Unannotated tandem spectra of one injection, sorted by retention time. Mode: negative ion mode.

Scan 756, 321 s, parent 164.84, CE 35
96.96	1
136.93	1
164.84	100

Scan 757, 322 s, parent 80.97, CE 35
53.70	77
55.51	82
60.17	87
68.21	76
70.75	85
70.79	100
73.07	84
76.62	81
77.89	85

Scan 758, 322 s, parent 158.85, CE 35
54.53	3
55.76	2
57.97	36
58.97	3
59.97	11
60.51	3
68.99	37
70.62	2
87.68	8
94.01	3
102.99	43
112.98	35
120.26	2
122.09	3
130.98	98
148.23	3
156.55	3
158.85	100

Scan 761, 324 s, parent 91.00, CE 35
50.92	50
53.24	47
54.97	47
54.98	44
58.47	47
59.98	100
70.59	61
81.07	67
87.68	65
87.68	77

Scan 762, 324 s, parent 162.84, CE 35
118.99	4
162.84	100

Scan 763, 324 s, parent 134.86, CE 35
134.86	100

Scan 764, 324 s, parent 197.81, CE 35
160.84	37
162.84	100
163.84	2
197.81	62

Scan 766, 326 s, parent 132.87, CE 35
132.87	100

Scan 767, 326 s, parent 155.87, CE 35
57.97	78
155.87	100

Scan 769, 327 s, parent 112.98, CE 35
68.99	100
112.98	7

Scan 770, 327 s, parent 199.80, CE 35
52.04	2
54.98	3
54.98	2
59.28	2
66.30	2
68.11	2
70.67	2
72.51	2
73.03	2
80.24	2
81.09	2
83.98	2
87.68	3
90.84	2
94.03	2
94.05	2
94.07	2
98.06	2
99.63	2
110.38	2
131.14	2
131.31	2
131.44	2
133.12	2
138.12	2
140.62	2
156.06	4
158.62	2
159.20	2
162.84	77
164.84	62
167.85	2
186.79	2
196.57	2
199.80	100
200.12	28

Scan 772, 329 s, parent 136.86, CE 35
93.03	1
136.86	100
137.02	1

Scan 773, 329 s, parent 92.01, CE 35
54.09	35
61.96	38
65.49	43
69.46	43
70.55	50
72.57	41
72.86	40
76.46	43
84.56	53
87.68	72
87.68	69
87.68	100

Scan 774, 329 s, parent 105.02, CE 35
59.01	100
87.68	2

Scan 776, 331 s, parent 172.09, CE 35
128.88	3
131.06	1
156.06	38
157.06	3
172.09	100

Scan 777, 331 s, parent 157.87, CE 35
57.97	100
59.97	5
68.99	5
86.99	2
87.68	3
102.99	4
112.98	4
130.98	12
157.87	89

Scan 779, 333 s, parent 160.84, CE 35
59.97	1
92.93	1
132.98	1
160.84	100

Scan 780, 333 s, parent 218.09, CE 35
156.06	14
172.09	100
173.09	7

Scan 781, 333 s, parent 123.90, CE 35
50.12	1
64.42	1
64.47	1
65.33	1
65.54	1
65.64	1
76.24	1
81.06	2
85.82	1
87.67	3
87.68	2
88.31	2
93.80	1
93.99	2
94.15	1
96.92	2
109.52	1
110.48	2
123.90	100

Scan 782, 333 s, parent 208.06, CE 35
87.68	3
91.87	2
156.06	17
172.09	100
173.09	7

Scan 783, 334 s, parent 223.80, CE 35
87.68	3
87.68	3
123.90	100
125.90	89
126.90	3
134.86	2
195.67	2
223.80	45

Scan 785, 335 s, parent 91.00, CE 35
53.07	34
54.92	35
64.30	34
64.40	37
65.22	33
72.44	32
75.85	33
76.32	38
87.67	54
87.67	100
87.68	80

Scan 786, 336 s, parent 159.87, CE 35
57.97	88
58.97	3
59.97	24
61.50	3
64.55	3
68.99	7
87.68	5
87.68	4
87.76	3
91.88	7
94.01	3
95.46	3
96.89	3
97.88	3
103.99	4
104.98	3
110.32	4
110.44	3
112.98	4
113.13	3
122.60	3
130.98	5
131.28	3
131.40	4
131.48	3
131.98	10
132.98	5
137.10	3
151.40	3
159.87	100

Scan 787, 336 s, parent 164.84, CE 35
50.12	1
59.80	1
62.03	1
62.07	2
63.00	1
70.62	2
76.93	2
77.03	1
80.97	2
81.17	2
87.68	4
91.88	4
96.96	12
102.05	2
106.77	2
110.03	2
110.30	2
131.53	2
136.93	4
158.82	2
164.84	100

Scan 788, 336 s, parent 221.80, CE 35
123.90	100
186.10	7
221.80	30

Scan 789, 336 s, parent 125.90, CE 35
59.01	2
82.94	1
125.90	100

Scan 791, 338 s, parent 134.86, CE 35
134.86	100

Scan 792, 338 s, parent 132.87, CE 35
132.87	100

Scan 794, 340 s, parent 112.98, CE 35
68.99	100
112.98	5

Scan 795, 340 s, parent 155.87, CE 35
57.97	97
155.87	100

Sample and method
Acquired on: Thermo Q Exactive Orbitrap
Sample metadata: run type: blank
Study: Metabolomic analysis of Axon Regeneration in Xenopus laevis Retina
Repository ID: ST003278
